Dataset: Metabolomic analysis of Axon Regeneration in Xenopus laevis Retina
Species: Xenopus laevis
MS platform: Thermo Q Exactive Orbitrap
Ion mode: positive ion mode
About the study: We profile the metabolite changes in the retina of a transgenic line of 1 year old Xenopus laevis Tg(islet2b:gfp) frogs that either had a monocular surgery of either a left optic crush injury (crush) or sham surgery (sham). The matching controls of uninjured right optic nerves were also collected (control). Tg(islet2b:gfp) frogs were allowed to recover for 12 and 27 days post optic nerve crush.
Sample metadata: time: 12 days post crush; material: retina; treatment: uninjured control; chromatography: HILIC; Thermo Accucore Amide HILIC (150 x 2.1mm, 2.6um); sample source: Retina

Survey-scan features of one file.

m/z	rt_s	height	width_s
102.0915	6	8.8e5	4
167.1538	8	1.6e6	6
620.4359	9	2.1e6	4
337.1458	9	2.0e6	4
196.2058	9	2.0e6	4
488.3573	9	1.9e6	4
228.2683	9	1.9e6	4
79.9903	9	1.8e6	4
393.2087	9	1.8e6	4
328.2324	9	1.8e6	4
371.0916	9	1.7e6	4
365.1566	9	1.6e6	4
654.3969	9	1.6e6	4
522.3185	9	1.6e6	4
69.0454	9	1.6e6	4
146.9802	9	1.6e6	4
95.0608	9	1.5e6	4
313.1980	9	1.5e6	4
90.9772	9	1.5e6	5
493.3129	9	1.5e6	4
130.1590	9	1.4e6	4
81.0453	9	1.4e6	4
318.2787	9	1.4e6	4
476.3058	9	1.4e6	4
182.1902	9	1.4e6	4
168.1575	9	1.4e6	4
240.1802	9	1.3e6	4
326.3776	9	1.3e6	4
123.0792	9	1.3e6	4
597.3390	9	1.3e6	4
409.1828	9	1.3e6	4
127.1231	9	1.3e6	4
414.3359	9	1.2e6	4
664.4620	9	1.2e6	4
698.4233	9	1.2e6	4
106.0654	9	1.2e6	4
553.3129	9	1.2e6	4
215.1252	9	1.2e6	4
153.1385	9	1.2e6	4
100.1125	9	1.2e6	4
321.1305	9	1.1e6	4
527.2738	9	1.1e6	4
641.3653	9	1.1e6	4
129.1387	9	1.1e6	4
251.1850	9	1.1e6	4
150.1276	9	1.1e6	4
537.3390	9	1.1e6	4
444.3312	9	1.1e6	4
368.3516	9	1.1e6	4
587.2739	9	1.0e6	4
631.3001	9	1.0e6	4
453.2088	9	1.0e6	4
437.2350	9	1.0e6	4
89.1159	9	1.0e6	4
675.3265	9	9.9e5	4
478.2924	9	9.9e5	4
340.3205	9	9.9e5	4
296.2943	9	9.8e5	4
372.2585	9	9.6e5	4
169.1600	9	9.6e5	4
141.1385	9	9.6e5	4
242.2838	9	9.4e5	4
270.2788	9	9.4e5	4
108.0811	9	9.2e5	4
193.1812	9	9.1e5	4
483.2476	9	9.1e5	4
195.1226	9	9.1e5	4
348.3257	9	9.0e5	4
708.4883	9	8.8e5	4
472.3626	9	8.7e5	4
208.1177	9	8.6e5	4
312.2891	9	8.5e5	4
277.1046	9	8.5e5	4
509.2870	9	8.4e5	4
94.0656	9	8.3e5	4
174.1488	9	8.2e5	4
506.3236	9	8.2e5	4
314.3048	9	8.1e5	4
111.0919	9	8.0e5	4
387.0865	9	8.0e5	4
543.2478	9	7.9e5	4
114.1279	9	7.9e5	4
296.2428	9	7.9e5	4
308.2426	9	7.8e5	4
212.1490	9	7.8e5	4
449.2866	9	7.8e5	4
233.0783	9	7.7e5	4
188.1644	9	7.6e5	4
405.0527	9	7.6e5	4
742.4491	9	7.5e5	4
101.1077	9	7.5e5	4
685.3913	9	7.5e5	4
368.4246	9	7.3e5	4
330.3149	9	7.3e5	4
239.1486	9	7.2e5	4
719.3524	9	7.2e5	4
336.2738	9	7.2e5	4
301.0748	9	7.1e5	4
581.3652	9	7.0e5	4
571.2998	9	7.0e5	4
136.1120	9	6.9e5	4
497.2351	9	6.9e5	4
520.3320	9	6.8e5	4
338.2603	9	6.8e5	4
366.2916	9	6.6e5	4
122.0965	9	6.5e5	4
91.0546	9	6.5e5	4
120.0809	9	6.4e5	5
71.0736	9	6.3e5	4
202.1799	9	5.9e5	4
158.1539	9	5.9e5	4
173.0783	9	5.8e5	4
121.9745	9	5.7e5	4
625.3910	9	5.6e5	4
87.0940	9	5.5e5	4
114.0664	9	5.4e5	4
183.1621	9	5.4e5	4
495.0896	9	5.3e5	4
481.2610	9	5.3e5	4
90.0918	9	5.2e5	4
516.3886	9	5.1e5	4
615.3260	9	5.1e5	4
302.2839	9	5.1e5	4
255.1563	9	5.1e5	4
312.3620	9	5.0e5	4
416.2846	9	4.9e5	4
374.3410	9	4.9e5	4
172.1331	9	4.8e5	5
560.4150	9	4.7e5	4
172.1694	9	4.7e5	5
479.0949	9	4.7e5	4
786.4757	9	4.6e5	4
254.2838	9	4.6e5	4
405.2606	9	4.5e5	4
550.3496	9	4.5e5	4
205.1908	9	4.5e5	4
313.3207	9	4.4e5	4
270.3150	9	4.4e5	4
462.2974	9	4.4e5	4
659.3522	9	4.4e5	4
97.0764	9	4.3e5	4
350.1662	9	4.2e5	4
144.1382	9	4.1e5	4
370.3673	9	4.1e5	4
465.2609	9	4.1e5	4
763.3788	9	4.0e5	4
130.1227	9	4.0e5	4
280.2997	9	4.0e5	5
354.2842	9	3.9e5	4
169.1697	9	3.9e5	4
222.1698	9	3.9e5	4
116.1436	9	3.8e5	4
228.2320	9	3.8e5	5
258.2787	9	3.8e5	4
210.1334	9	3.8e5	4
240.9668	9	3.7e5	5
71.0821	9	3.7e5	4
82.0531	9	3.6e5	4
148.0966	9	3.6e5	5
729.4175	9	3.6e5	4
499.2216	9	3.6e5	4
428.3363	9	3.5e5	4
158.1175	9	3.5e5	4
557.1785	9	3.5e5	4
564.3580	9	3.5e5	4
186.1850	9	3.5e5	5
153.1288	9	3.5e5	4
124.0758	9	3.5e5	6
752.5147	9	3.5e5	4
400.3051	9	3.4e5	4
106.0866	9	3.4e5	5
326.2531	9	3.4e5	4
202.1435	9	3.4e5	4
172.9797	9	3.4e5	6
97.0401	9	3.2e5	6
117.1024	9	3.2e5	6
140.0681	9	3.2e5	8
276.2685	9	3.2e5	5
511.0849	9	3.2e5	4
594.3758	9	3.2e5	4
271.1513	9	3.1e5	6
541.2611	9	3.1e5	4
250.2010	9	3.1e5	4
87.0921	9	3.1e5	4
317.0487	9	3.1e5	5
165.1385	9	3.0e5	4
268.2113	9	3.0e5	4
143.1178	9	3.0e5	4
174.1850	9	2.9e5	4
434.2662	9	2.9e5	4
389.2502	9	2.9e5	4
340.3570	9	2.9e5	6
546.3992	9	2.8e5	4
356.3153	9	2.8e5	4
303.1412	9	2.8e5	6
272.2943	9	2.8e5	5
240.2683	9	2.7e5	6
329.1930	9	2.7e5	4
347.1302	9	2.7e5	4
186.1487	9	2.7e5	4
